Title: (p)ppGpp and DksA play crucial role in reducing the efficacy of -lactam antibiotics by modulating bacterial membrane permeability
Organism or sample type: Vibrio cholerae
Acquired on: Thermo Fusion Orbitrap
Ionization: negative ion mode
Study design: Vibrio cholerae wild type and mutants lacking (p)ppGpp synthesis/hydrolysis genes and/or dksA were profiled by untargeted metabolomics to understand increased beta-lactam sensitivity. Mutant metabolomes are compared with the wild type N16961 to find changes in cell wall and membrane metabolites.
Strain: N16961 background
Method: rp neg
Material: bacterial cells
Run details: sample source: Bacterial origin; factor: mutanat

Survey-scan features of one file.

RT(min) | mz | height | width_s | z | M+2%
6.01 | 143.0348 | 8.4e3 | 188 | - | -
6.01 | 201.8893 | 6.3e3 | 73 | - | -
6.01 | 524.8491 | 5.6e3 | 66 | - | -
6.01 | 253.9190 | 2.9e3 | 32 | - | -
6.04 | 314.2088 | 2.8e4 | 5 | - | -
6.04 | 139.0763 | 2.6e4 | 18 | - | -
6.04 | 238.9371 | 6.2e3 | 179 | - | -
6.04 | 350.1361 | 5.6e3 | 9 | - | -
6.04 | 172.0978 | 3.9e3 | 18 | - | -
6.04 | 452.8502 | 3.4e3 | 21 | - | -
6.04 | 381.8683 | 2.9e3 | 14 | - | -
6.07 | 130.9440 | 3.1e4 | 25 | - | -
6.07 | 259.1301 | 1.7e4 | 9 | - | -
6.07 | 91.0116 | 1.2e4 | 73 | - | -
6.07 | 786.1563 | 8.7e3 | 11 | - | -
6.07 | 192.9934 | 7.6e3 | 25 | - | -
6.07 | 101.9408 | 5.5e3 | 32 | - | -
6.07 | 365.8887 | 4.9e3 | 43 | - | -
6.07 | 438.8739 | 4.4e3 | 64 | - | -
6.07 | 191.9306 | 3.8e3 | 25 | - | -
6.07 | 376.9038 | 3.5e3 | 46 | - | -
6.10 | 232.9319 | 9.4e3 | 218 | - | -
6.10 | 372.9019 | 4.3e3 | 62 | - | -
6.10 | 334.9972 | 4.3e3 | 14 | - | -
6.10 | 453.8676 | 4.1e3 | 12 | - | -
6.13 | 163.9287 | 5.5e3 | 50 | - | -
6.13 | 433.8369 | 4.7e3 | 62 | - | -
6.13 | 141.8679 | 4.2e3 | 25 | - | -
6.13 | 456.8788 | 3.8e3 | 39 | - | -
6.13 | 198.9227 | 3.2e3 | 16 | - | -
6.16 | 91.2348 | 6.4e3 | 43 | - | -
6.16 | 73.0293 | 4.8e3 | 46 | - | -
6.16 | 578.8692 | 4.5e3 | 34 | - | -
6.16 | 146.9876 | 4.4e3 | 16 | - | -
6.16 | 193.9519 | 3.9e3 | 34 | - | -
6.16 | 117.9189 | 3.2e3 | 16 | - | -
6.19 | 357.8731 | 4.5e3 | 44 | - | -
6.19 | 126.9791 | 3.9e3 | 16 | - | -
6.19 | 315.8777 | 3.6e3 | 12 | - | -
6.19 | 588.6567 | 3.5e3 | 14 | - | -
6.22 | 136.8629 | 9.1e3 | 43 | - | -
6.22 | 201.0769 | 5.1e3 | 18 | - | -
6.22 | 181.9766 | 4.9e3 | 25 | - | -
6.22 | 181.0717 | 4.8e3 | 14 | - | -
6.22 | 565.0482 | 3.9e3 | 14 | - | -
6.22 | 617.2255 | 3.2e3 | 60 | - | -
6.22 | 74.0245 | 3.0e3 | 16 | - | -
6.22 | 254.9392 | 2.7e3 | 16 | - | -
6.25 | 139.0399 | 5.3e3 | 27 | - | -
6.25 | 174.8281 | 4.2e3 | 35 | - | -
6.25 | 133.0140 | 3.8e3 | 34 | - | -
6.25 | 592.8370 | 3.3e3 | 44 | - | -
6.25 | 243.9471 | 3.0e3 | 19 | - | -
6.28 | 91.2350 | 7.1e3 | 51 | - | -
6.28 | 388.8913 | 6.9e3 | 55 | - | -
6.28 | 201.1133 | 3.9e3 | 30 | - | -
6.28 | 498.9162 | 3.1e3 | 25 | - | -
6.28 | 153.8999 | 2.5e3 | 11 | - | -
6.31 | 175.0611 | 3.1e4 | 7 | - | -
6.31 | 172.0978 | 2.0e4 | 5 | - | -
6.31 | 272.9806 | 4.1e3 | 37 | - | -
6.31 | 543.8251 | 3.6e3 | 18 | - | -
6.31 | 595.8598 | 3.2e3 | 14 | - | -
6.31 | 606.6548 | 3.0e3 | 9 | - | -
6.31 | 102.9331 | 3.0e3 | 21 | - | -
6.34 | 130.9440 | 3.1e4 | 11 | - | -
6.34 | 140.9860 | 1.6e4 | 253 | - | -
6.34 | 114.9896 | 6.9e3 | 27 | - | -
6.34 | 147.9700 | 5.2e3 | 113 | - | -
6.34 | 275.9188 | 3.9e3 | 30 | - | -
6.34 | 424.9117 | 3.6e3 | 11 | - | -
6.34 | 615.8441 | 3.2e3 | 14 | - | -
6.34 | 622.1196 | 3.1e3 | 9 | - | -
6.34 | 320.9039 | 3.1e3 | 14 | - | -
6.37 | 192.9288 | 2.2e4 | 257 | - | -
6.37 | 427.2201 | 1.8e4 | 7 | - | -
6.37 | 177.9569 | 1.3e4 | 236 | - | -
6.37 | 453.0822 | 7.4e3 | 9 | - | -
6.37 | 146.9828 | 4.7e3 | 16 | - | -
6.37 | 317.9515 | 3.6e3 | 28 | - | -
6.37 | 364.8781 | 2.8e3 | 9 | - | -
6.40 | 219.9516 | 6.6e3 | 175 | - | -
6.40 | 456.8618 | 4.1e3 | 9 | - | -
6.40 | 191.9312 | 3.4e3 | 41 | - | -
6.40 | 320.8645 | 2.8e3 | 14 | - | -
6.43 | 258.9161 | 2.0e4 | 332 | - | -
6.43 | 91.0138 | 1.6e4 | 9 | - | -
6.43 | 90.9925 | 1.4e4 | 12 | - | -
6.43 | 327.8594 | 6.2e3 | 220 | - | -
6.43 | 88.0120 | 3.1e3 | 18 | - | -
6.46 | 207.9187 | 1.7e4 | 253 | - | -
6.46 | 176.9603 | 4.3e3 | 140 | - | -
6.46 | 146.0457 | 3.4e3 | 71 | - | -
6.49 | 116.0351 | 3.1e4 | 160 | - | -
6.49 | 152.9784 | 1.8e4 | 198 | - | -
6.49 | 222.9502 | 4.6e3 | 137 | - | -
6.49 | 306.9243 | 4.5e3 | 165 | - | -
6.49 | 387.8766 | 3.8e3 | 18 | - | -
6.49 | 150.9987 | 3.5e3 | 23 | - | -
6.49 | 393.8499 | 3.2e3 | 28 | - | -
